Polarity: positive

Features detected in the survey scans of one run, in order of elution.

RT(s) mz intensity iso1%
1027 393.299 4.2e1 -
1027 625.515 3.9e1 -
1027 713.646 3.4e1 -
1027 809.839 2.4e1 -
1027 503.420 2.3e1 -
1027 464.414 1.6e1 -
1028 539.519 6.6e1 -
1028 549.498 6.3e1 -
1028 583.577 5.8e1 -
1028 722.716 5.4e1 -
1028 625.625 4.7e1 -
1028 605.883 3.0e1 -
1028 600.533 7.6e1 -
1028 663.638 7.1e1 -
1028 629.565 6.3e1 -
1028 523.485 5.1e1 -
1028 518.446 3.9e1 -
1028 802.767 3.8e1 -
1028 493.442 3.3e1 -
1028 619.425 3.1e1 -
1028 500.506 3.1e1 -
1028 717.694 2.8e1 -
1028 507.456 2.7e1 -
1028 341.250 2.7e1 -
1028 136.020 1.8e1 -
1029 563.519 6.9e1 -
1029 700.658 6.5e1 -
1029 601.524 6.4e1 -
1029 682.625 5.5e1 -
1029 689.638 5.2e1 -
1029 744.726 5.2e1 -
1029 514.513 4.6e1 -
1029 758.745 2.9e1 -
1029 745.706 2.1e1 -
1029 723.744 1.7e1 -
1029 675.628 7.4e1 -
1029 629.550 6.4e1 -
1029 906.788 3.2e1 -
1029 731.692 3.2e1 -
1029 785.693 2.1e1 -
1029 157.083 2.0e1 -
1029 419.301 1.7e1 -
1030 712.646 5.2e1 -
1030 146.979 4.2e1 -
1030 492.434 3.9e1 -
1030 673.866 2.8e1 -
1030 834.710 2.2e1 -
1030 585.617 1.7e1 -
1030 442.296 1.6e1 -
1030 655.569 5.6e1 -
1030 558.492 5.5e1 -
1030 573.501 5.0e1 -
1030 575.399 5.0e1 -
1030 744.705 4.8e1 -
1030 714.673 4.4e1 -
1030 480.434 3.8e1 -
1030 742.696 3.2e1 -
1030 414.264 2.5e1 -
1030 444.321 2.0e1 -
1031 510.494 7.3e1 -
1031 730.701 5.7e1 -
1031 129.987 5.0e1 -
1031 452.396 2.3e1 -
1031 508.472 6.4e1 -
1031 694.693 5.9e1 -
1031 494.460 4.8e1 -
1031 585.497 4.7e1 -
1031 518.455 3.8e1 -
1031 838.816 3.7e1 -
1031 768.711 2.7e1 -
1031 769.700 2.1e1 -
1031 697.464 1.9e1 -
1032 565.527 7.6e1 -
1032 701.397 6.5e1 -
1032 542.558 3.8e1 -
1032 667.572 3.7e1 -
1032 706.481 3.2e1 -
1032 490.419 2.4e1 -
1032 444.331 2.4e1 -
1033 777.521 6.0e1 -
1033 654.588 5.7e1 -
1033 557.464 2.8e1 -
1033 510.483 6.8e1 -
1033 586.522 6.5e1 -
1033 753.411 6.3e1 -
1033 598.600 5.4e1 -
1033 748.523 4.8e1 -
1033 1347.837 4.7e1 111
1033 504.440 4.0e1 -
1033 102.088 2.8e1 -
1034 422.329 7.2e1 -
1034 684.622 6.9e1 -
1034 731.475 6.6e1 -
1034 718.701 5.4e1 -
1034 778.515 4.2e1 -
1034 713.656 2.8e1 -
1034 489.390 2.7e1 -
1034 542.429 1.6e1 -
1034 600.535 7.6e1 -
1034 640.573 6.4e1 -
1034 766.726 3.2e1 -
1034 747.720 2.3e1 -
1034 391.275 1.6e1 -
1035 546.483 6.8e1 -
1035 687.638 6.0e1 -
1035 441.298 4.3e1 -
1035 525.507 3.8e1 -
1035 1083.742 3.7e1 -
1035 326.873 3.3e1 -
1035 756.720 3.0e1 -
1035 782.728 1.8e1 -
1035 945.844 1.5e1 -
1035 563.520 7.2e1 -
1035 657.588 7.0e1 -
1035 549.501 7.0e1 -
1035 406.322 4.7e1 -
1035 514.524 3.7e1 -
1035 1042.776 2.3e1 -
1036 689.641 6.1e1 -
1036 532.467 5.7e1 -
1036 537.902 3.9e1 -
1036 697.622 3.2e1 -
1036 757.720 2.5e1 -
1036 877.824 2.4e1 -
1036 103.957 2.2e1 -
1036 520.473 6.8e1 -
1036 601.529 6.1e1 -
1036 701.669 3.5e1 -
1036 530.456 3.0e1 -
1036 526.415 2.7e1 -
1036 476.410 2.0e1 -
1036 502.412 1.9e1 -
1037 760.708 3.8e1 -
1037 401.932 3.7e1 -
1037 906.802 3.4e1 -
1037 468.437 2.7e1 -
1037 698.210 2.5e1 -
1037 186.142 2.2e1 -
1037 587.513 5.6e1 -
1037 714.658 5.4e1 -
1037 613.529 4.8e1 -
1037 802.776 4.4e1 -
1037 712.650 4.0e1 -
1037 509.472 3.5e1 -
1037 719.691 2.9e1 -
1037 619.429 2.4e1 -
1037 740.710 2.4e1 -
1037 408.350 1.8e1 -
1037 463.389 1.5e1 -
1038 693.691 5.1e1 -
1038 627.554 5.0e1 -
1038 694.695 4.3e1 -
1038 703.674 4.2e1 -
1038 313.227 2.2e1 -
1038 743.709 2.1e1 -
1038 442.427 2.0e1 -
1038 629.568 6.0e1 -
1038 571.479 4.6e1 -
1038 717.665 3.7e1 -
1038 519.451 3.2e1 -
1038 583.473 2.2e1 -
1039 560.498 7.2e1 -
1039 469.911 6.3e1 -
1039 537.502 6.1e1 -
1039 498.488 5.3e1 -
1039 673.616 5.2e1 -
1039 641.557 4.9e1 -
1039 511.494 4.1e1 -
1039 686.181 1.4e1 -
1039 702.663 7.5e1 -
1039 565.533 7.4e1 -
1039 507.448 3.3e1 -
1039 746.732 3.1e1 -
1039 1006.726 2.0e1 -
1040 556.558 6.3e1 -
1040 521.476 5.0e1 -
1040 683.615 3.5e1 -
1040 529.434 2.9e1 -
1040 478.426 2.8e1 -
1040 243.935 1.8e1 -
1040 734.738 7.2e1 -
1040 551.512 7.1e1 -
1040 583.577 6.3e1 -
1040 528.526 4.4e1 -
1041 512.503 7.3e1 -
1041 611.608 7.0e1 -
1041 639.620 6.5e1 -
1041 770.829 6.3e1 -
1041 655.567 4.8e1 -
1041 743.500 4.7e1 -
1041 518.455 4.6e1 -
1041 727.660 3.3e1 -
1041 864.762 1.4e1 -
1041 563.511 7.3e1 -
1041 700.649 6.7e1 -
1041 575.512 6.4e1 -
1041 699.621 5.0e1 -
1041 355.275 5.0e1 -
1041 129.984 4.6e1 -
1041 504.436 4.2e1 -
